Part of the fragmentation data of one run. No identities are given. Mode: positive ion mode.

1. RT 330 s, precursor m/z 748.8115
287.991	43
344.190	88
385.897	30
399.046	43
452.897	39
461.803	49
526.178	42
560.161	65
560.375	39
604.241	44
655.369	37
689.411	52
692.397	32
699.084	45
703.085	100
711.755	43
714.991	40
730.075	64

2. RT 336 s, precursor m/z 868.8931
346.133	14
369.053	9
395.130	13
413.083	23
414.152	17
522.028	8
575.163	9
722.343	20
723.381	16
807.369	15
830.555	7
831.119	8
836.464	29
837.340	16
849.424	60
850.484	100
851.468	32
852.514	8

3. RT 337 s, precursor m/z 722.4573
302.972	100
310.928	46
366.115	48
397.147	52
413.024	63
440.923	55
449.928	58
475.803	48
571.928	44
622.371	52
644.929	50
650.147	46
665.335	48
674.205	90
691.991	43
703.052	90
704.334	88
705.305	65

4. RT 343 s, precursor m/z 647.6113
500.192	8
557.267	32
558.210	7
575.314	8
585.271	20
586.249	7
601.365	18
602.422	6
603.297	100
604.247	30
605.277	5
611.260	9
612.241	4
619.302	16
629.267	86
629.453	7
630.278	33
631.277	8

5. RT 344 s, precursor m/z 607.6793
476.097	11
477.077	4
589.237	100
589.537	6
590.227	31
591.236	5

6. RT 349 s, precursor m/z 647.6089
500.215	6
506.202	6
557.187	21
558.214	13
575.238	9
585.261	18
586.193	7
601.296	17
602.276	7
603.245	100
604.243	35
605.244	6
611.292	12
619.267	13
629.238	92
629.370	10
630.240	26
631.261	8

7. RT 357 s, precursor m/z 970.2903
292.189	4
308.104	3
310.176	14
326.103	7
328.144	7
344.145	43
345.124	10
346.142	100
347.130	8
360.035	4
589.224	9
607.268	15
608.302	4
647.230	3
726.229	5
727.254	4

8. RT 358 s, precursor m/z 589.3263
181.011	12
209.012	17
267.992	14
268.982	4
293.966	7
321.994	100
322.974	12
380.977	22
382.033	5
393.004	63
393.955	10
476.074	6
571.200	6

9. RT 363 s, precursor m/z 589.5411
181.038	14
182.041	3
197.005	3
208.975	17
210.015	4
267.953	9
292.825	4
293.178	6
293.888	5
294.126	5
321.121	3
321.979	100
323.030	32
381.014	28
393.018	80
394.015	16
476.139	6

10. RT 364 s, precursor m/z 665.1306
503.041	4
603.249	5
604.274	3
619.239	6
645.228	5
647.265	100
648.244	36
649.287	13

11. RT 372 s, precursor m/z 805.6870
330.947	13
349.060	31
367.111	14
383.069	15
385.084	100
386.102	21
387.133	16
401.086	36
403.044	89
418.946	16
733.637	14
751.500	25
752.470	14
769.427	69
770.431	20
787.373	79
787.518	21
788.448	47

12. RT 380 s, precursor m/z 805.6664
239.116	14
293.022	15
315.928	14
331.094	16
349.033	18
367.081	30
385.077	100
386.065	16
403.088	50
418.928	14
430.651	13
471.953	17
751.480	20
769.260	22
776.058	14
786.338	30
787.415	78
788.385	37

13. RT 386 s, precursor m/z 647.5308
354.943	8
449.107	9
533.022	7
557.126	28
558.216	8
559.158	7
576.251	9
585.166	31
586.023	8
601.253	25
603.247	100
604.241	33
611.212	10
619.299	8
629.290	74
630.274	18
631.202	11
631.397	11

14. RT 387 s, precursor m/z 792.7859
437.109	10
438.074	4
463.066	7
562.159	3
647.289	12
648.282	5
744.387	4
745.399	3
756.348	8
757.337	3
762.381	9
763.308	4
774.420	100
775.416	49
776.414	9

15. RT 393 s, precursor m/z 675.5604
500.232	5
528.260	8
585.332	13
586.343	11
603.272	12
611.265	6
613.265	12
629.451	13
630.262	7
631.280	100
632.312	24
639.240	7
640.299	4
647.234	6
648.158	5
657.297	78
658.275	24
659.263	7

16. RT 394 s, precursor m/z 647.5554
353.944	14
433.992	10
515.124	14
546.109	12
557.148	11
585.182	19
586.116	10
601.359	27
603.212	100
604.179	15
611.250	22
618.321	16
619.267	17
628.262	21
628.428	13
629.182	73
630.321	34
631.178	15

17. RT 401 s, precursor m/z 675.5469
415.074	5
528.146	5
534.168	8
556.181	5
585.255	21
586.238	12
593.234	6
603.254	11
613.339	18
614.324	7
629.265	15
630.348	8
631.314	100
632.333	40
647.304	17
657.326	53
658.302	34
659.332	15

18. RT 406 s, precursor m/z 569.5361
352.944	18
353.902	3
438.905	4
509.122	100
510.074	35
510.225	4
511.130	11

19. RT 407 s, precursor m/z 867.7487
378.110	27
395.157	40
447.833	47
523.113	20
549.090	41
645.120	37
705.054	29
722.929	40
830.366	29
831.379	43
834.139	52
835.156	23
848.197	47
849.416	100
849.998	23
850.406	38
851.049	27
857.997	22

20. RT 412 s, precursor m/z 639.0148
254.959	11
350.116	8
418.928	8
468.991	10
508.665	11
524.116	9
557.882	8
563.866	10
565.022	8
580.886	12
605.088	9
606.772	8
606.994	17
607.340	9
610.959	11
619.266	100
619.961	20
620.257	15

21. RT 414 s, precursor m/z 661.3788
383.084	46
442.835	46
464.899	80
518.115	40
536.991	50
539.053	57
563.868	58
580.803	41
587.022	57
599.987	46
615.334	57
626.116	38
627.147	44
630.951	100
632.319	65
643.358	51
644.991	49
645.266	51

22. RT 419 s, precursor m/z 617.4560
209.942	17
322.029	75
393.107	13
409.942	8
421.071	100
422.053	11
454.990	7
456.772	10
502.461	8
520.805	6
526.741	10
569.991	12
572.990	9
574.304	11
585.178	8
586.987	33
598.140	8
599.317	17

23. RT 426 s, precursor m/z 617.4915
212.879	23
289.991	45
322.032	34
367.084	25
392.848	26
420.996	100
568.991	24
582.897	38
584.774	56
585.120	21
586.986	48
590.022	20
596.085	28
598.069	50
599.194	21
600.316	83
600.955	46
601.897	22

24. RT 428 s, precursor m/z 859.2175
380.942	22
397.009	24
511.857	25
571.011	46
572.006	61
572.945	27
615.209	26
695.178	35
757.080	100
758.016	31
788.178	22
828.017	23
839.187	23
840.024	24
840.483	22
841.111	92
842.076	66
857.178	22

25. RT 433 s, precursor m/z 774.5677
294.191	20
312.184	30
330.152	100
331.165	16

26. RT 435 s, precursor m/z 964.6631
437.909	9
521.035	61
522.013	19
538.027	43
539.068	16
651.160	100
652.150	48
751.250	99
752.260	33
753.175	9
835.286	51
836.329	23
851.271	12
864.366	27
865.313	56
866.288	21
946.332	9
947.474	8

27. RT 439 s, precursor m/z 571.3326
510.918	32
511.909	13
538.918	20
539.952	8
540.900	10
555.898	100
556.858	36
557.865	7

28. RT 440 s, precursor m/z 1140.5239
510.918	3
555.940	13
556.907	5
557.956	3
570.971	100
571.954	32
572.915	24
573.935	8

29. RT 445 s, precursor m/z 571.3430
510.912	32
511.921	11
512.961	5
538.900	16
539.909	8
540.924	11
555.921	100
556.892	36
557.909	8

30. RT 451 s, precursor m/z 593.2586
328.053	10
358.178	10
511.122	100
512.252	23
533.862	10
546.814	36
552.866	10
560.850	15
561.875	21
562.867	21
564.848	25
566.002	9
574.147	15
575.106	16
576.202	13
576.915	12
577.885	87
578.854	17

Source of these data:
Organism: Fungi
Acquired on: amaZon X
Preparation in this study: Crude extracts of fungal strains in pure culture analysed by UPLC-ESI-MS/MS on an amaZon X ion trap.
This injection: material: crude extract of pure fungal culture; setting: root endosphere isolate; method: UPLC-ESI-MS/MS, amaZon X
Data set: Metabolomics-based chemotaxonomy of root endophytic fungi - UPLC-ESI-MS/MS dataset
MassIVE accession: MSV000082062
